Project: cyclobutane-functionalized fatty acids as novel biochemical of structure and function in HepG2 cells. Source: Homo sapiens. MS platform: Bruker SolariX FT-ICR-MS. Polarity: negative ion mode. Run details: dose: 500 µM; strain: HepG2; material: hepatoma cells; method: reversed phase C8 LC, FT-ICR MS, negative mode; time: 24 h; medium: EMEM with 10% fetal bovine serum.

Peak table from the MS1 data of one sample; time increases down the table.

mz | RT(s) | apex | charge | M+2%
935.477 | 1291 | 1.3e5 | 1 | -
830.590 | 1292 | 9.6e4 | - | -
798.509 | 1293 | 8.8e4 | - | -
882.538 | 1294 | 1.5e5 | - | -
827.083 | 1294 | 1.3e5 | - | -
821.553 | 1300 | 1.5e5 | - | -
569.355 | 1300 | 7.5e4 | - | -
671.068 | 1301 | 1.2e5 | - | -
857.652 | 1303 | 1.0e5 | - | -
804.575 | 1305 | 1.2e5 | - | -
824.524 | 1305 | 8.9e4 | - | -
864.574 | 1308 | 9.2e4 | - | -
148.641 | 1314 | 1.4e5 | - | -
297.265 | 1317 | 6.1e4 | - | -
711.470 | 1317 | 7.1e4 | - | -
655.590 | 1318 | 1.3e5 | - | -
403.317 | 1319 | 7.1e4 | - | -
655.574 | 1321 | 7.9e4 | - | -
875.505 | 1323 | 1.1e5 | - | -
847.568 | 1324 | 1.0e5 | - | -
864.572 | 1326 | 1.4e5 | - | -
851.505 | 1328 | 1.1e5 | - | -
776.525 | 1328 | 1.1e5 | - | -
938.495 | 1330 | 9.6e4 | - | -
806.591 | 1332 | 1.1e5 | - | -
776.582 | 1332 | 1.0e5 | - | -
858.600 | 1334 | 1.3e5 | - | -
807.556 | 1334 | 1.3e5 | - | -
838.514 | 1334 | 1.1e5 | - | -
831.551 | 1334 | 8.4e4 | - | -
821.553 | 1338 | 1.2e5 | - | -
276.875 | 1338 | 8.7e4 | 3 | -
828.554 | 1339 | 1.4e5 | - | -
806.591 | 1341 | 1.1e5 | - | -
776.581 | 1342 | 1.0e5 | - | -
905.550 | 1350 | 1.3e5 | - | -
875.503 | 1350 | 1.0e5 | - | -
827.083 | 1350 | 1.0e5 | - | -
805.578 | 1351 | 1.2e5 | - | -
841.475 | 1351 | 1.0e5 | - | -
830.590 | 1351 | 1.4e5 | - | -
402.297 | 1355 | 5.3e4 | - | -
850.536 | 1357 | 1.0e5 | - | -
749.498 | 1358 | 1.3e5 | - | -
857.651 | 1358 | 1.1e5 | - | -
722.481 | 1360 | 1.1e5 | - | -
776.526 | 1362 | 8.6e4 | - | -
880.539 | 1362 | 8.5e4 | - | -
712.416 | 1367 | 9.8e4 | - | -
838.478 | 1368 | 1.4e5 | - | -
722.480 | 1374 | 9.2e4 | - | -
832.527 | 1375 | 8.7e4 | - | -
830.548 | 1378 | 9.4e4 | - | -
779.544 | 1381 | 1.2e5 | - | -
793.479 | 1385 | 1.0e5 | - | -
740.447 | 1387 | 8.3e4 | - | -
759.519 | 1395 | 1.5e5 | - | -
877.520 | 1396 | 1.3e5 | - | -
766.461 | 1396 | 1.3e5 | 1 | -
804.525 | 1396 | 1.0e5 | - | -
268.874 | 1400 | 7.8e4 | - | -
833.590 | 1401 | 1.3e5 | - | -
802.503 | 1401 | 1.3e5 | - | -
832.527 | 1401 | 1.3e5 | - | -
830.548 | 1401 | 1.1e5 | - | -
804.587 | 1401 | 9.9e4 | - | -
801.527 | 1401 | 7.4e4 | - | -
723.485 | 1402 | 1.1e5 | - | -
803.507 | 1404 | 1.1e5 | - | -
851.541 | 1405 | 8.7e4 | - | -
828.517 | 1408 | 1.1e5 | - | -
784.531 | 1410 | 1.3e5 | - | -
880.539 | 1410 | 1.1e5 | - | -
671.067 | 1411 | 1.1e5 | - | -
649.434 | 1411 | 6.3e4 | - | -
818.490 | 1412 | 1.5e5 | - | -
824.523 | 1412 | 1.4e5 | - | -
745.532 | 1413 | 8.4e4 | - | -
879.535 | 1414 | 1.2e5 | - | -
775.578 | 1414 | 1.1e5 | - | -
268.537 | 1416 | 9.3e4 | - | -
830.590 | 1418 | 1.1e5 | - | -
689.462 | 1418 | 6.8e4 | - | -
732.501 | 1421 | 1.4e5 | - | -
285.851 | 1421 | 9.1e4 | - | -
848.543 | 1422 | 9.7e4 | - | -
771.500 | 1422 | 7.6e4 | - | -
832.573 | 1423 | 1.4e5 | - | -
723.485 | 1426 | 1.3e5 | - | -
840.493 | 1426 | 1.2e5 | - | -
365.339 | 1426 | 9.3e4 | - | -
780.549 | 1426 | 6.7e4 | - | -
768.476 | 1429 | 1.3e5 | - | -
876.551 | 1429 | 9.3e4 | - | -
803.543 | 1430 | 1.3e5 | - | -
297.278 | 1435 | 1.2e5 | - | -
805.579 | 1437 | 8.6e4 | - | -
734.459 | 1438 | 1.4e5 | - | -
810.545 | 1439 | 1.4e5 | - | -
833.590 | 1439 | 8.8e4 | - | -
